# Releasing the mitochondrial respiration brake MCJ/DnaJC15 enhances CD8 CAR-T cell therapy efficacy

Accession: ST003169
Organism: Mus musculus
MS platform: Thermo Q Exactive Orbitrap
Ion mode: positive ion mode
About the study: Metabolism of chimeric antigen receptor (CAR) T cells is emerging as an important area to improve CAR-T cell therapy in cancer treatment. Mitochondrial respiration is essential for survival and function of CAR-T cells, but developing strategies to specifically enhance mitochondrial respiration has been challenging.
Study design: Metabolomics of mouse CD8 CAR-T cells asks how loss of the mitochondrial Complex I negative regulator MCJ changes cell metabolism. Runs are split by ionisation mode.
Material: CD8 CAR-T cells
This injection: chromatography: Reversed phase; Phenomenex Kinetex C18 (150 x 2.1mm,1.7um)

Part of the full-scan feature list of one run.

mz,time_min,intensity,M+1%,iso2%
574.401,2.70,5.9e4,-,-
546.033,2.70,5.4e4,117,-
614.484,2.70,8.4e5,36,8
113.071,2.70,6.0e5,-,-
99.055,2.70,5.5e5,-,-
83.060,2.70,4.6e5,-,-
571.461,2.70,3.1e5,-,-
364.342,2.70,2.2e5,-,-
544.381,2.70,1.6e5,93,-
113.108,2.70,8.5e4,-,-
663.468,2.70,7.6e4,-,-
745.559,2.70,5.6e4,-,-
338.342,2.70,5.3e5,21,-
341.266,2.70,3.6e5,21,-
529.706,2.70,1.6e5,95,-
319.284,2.71,3.2e5,21,-
848.579,2.71,4.9e4,-,-
526.432,2.71,1.1e6,29,6
326.378,2.71,1.0e6,22,-
802.537,2.71,1.9e5,-,-
830.555,2.71,6.8e4,-,-
570.458,2.72,9.8e5,-,-
531.387,2.72,1.3e5,-,-
575.413,2.72,1.2e5,-,-
572.464,2.72,7.1e4,-,-
531.358,2.72,6.0e4,90,-
516.682,2.72,5.8e4,101,-
510.437,2.72,5.2e4,-,-
515.031,2.72,1.4e5,90,-
786.044,2.72,4.9e4,-,-
270.316,2.73,1.1e5,-,-
83.061,2.73,1.9e5,-,-
297.240,2.73,8.5e4,-,-
500.355,2.73,8.4e4,67,-
484.411,2.73,5.0e4,-,-
482.405,2.74,9.6e5,-,-
402.321,2.74,4.0e5,23,-
752.522,2.74,1.1e5,-,-
763.528,2.74,6.3e4,118,-
515.699,2.74,5.6e4,-,-
407.277,2.74,2.8e5,25,-
719.503,2.74,2.2e5,68,-
430.353,2.74,2.1e5,27,-
502.007,2.74,5.5e4,80,-
487.361,2.75,2.1e5,27,-
741.516,2.75,1.2e5,92,-
124.087,2.75,2.9e5,-,-
83.060,2.75,2.3e5,-,-
99.056,2.75,2.1e5,-,-
520.395,2.75,6.7e4,-,-
483.409,2.75,2.8e5,-,-
731.542,2.75,2.7e5,-,-
697.490,2.75,2.6e5,75,-
416.374,2.75,1.1e5,26,-
699.967,2.76,5.5e4,95,-
675.477,2.76,2.7e5,75,-
677.954,2.76,6.7e4,59,-
409.292,2.78,8.2e4,25,-
83.061,2.78,7.4e5,12,-
99.055,2.78,4.7e5,-,-
124.087,2.78,4.4e5,-,-
653.464,2.78,3.5e5,67,-
101.071,2.78,1.6e5,-,-
113.108,2.78,1.2e5,-,-
676.480,2.78,8.9e4,-,-
655.941,2.78,7.4e4,84,-
730.539,2.79,6.2e5,-,-
631.450,2.79,4.4e5,67,-
438.379,2.79,1.1e6,25,4
443.334,2.79,3.3e5,27,-
89.619,2.79,1.7e5,-,-
633.928,2.79,9.2e4,57,-
466.410,2.79,8.8e4,-,-
369.300,2.79,6.3e4,-,-
394.353,2.79,1.3e6,-,-
102.128,2.79,6.7e5,-,-
399.308,2.79,3.5e5,22,-
377.326,2.79,2.5e5,-,-
422.384,2.79,2.0e5,-,-
110.522,2.80,1.1e5,-,-
611.915,2.80,1.0e5,59,-
609.437,2.81,4.5e5,74,-
395.356,2.81,2.9e5,13,-
423.388,2.81,5.1e4,-,-
378.330,2.81,5.1e4,-,-
83.061,2.82,3.2e5,-,-
99.056,2.82,3.0e5,-,-
333.300,2.82,1.6e5,18,-
589.902,2.82,1.2e5,59,-
587.424,2.82,5.8e5,63,-
124.087,2.82,2.4e5,-,-
378.358,2.82,1.9e5,25,-
111.092,2.82,9.9e4,-,-
757.558,2.83,8.0e5,-,-
565.411,2.83,6.8e5,66,-
350.327,2.83,6.2e5,20,-
355.282,2.83,2.8e5,20,-
89.619,2.83,1.6e5,-,-
151.096,2.83,1.0e5,-,-
284.331,2.83,2.7e5,22,-
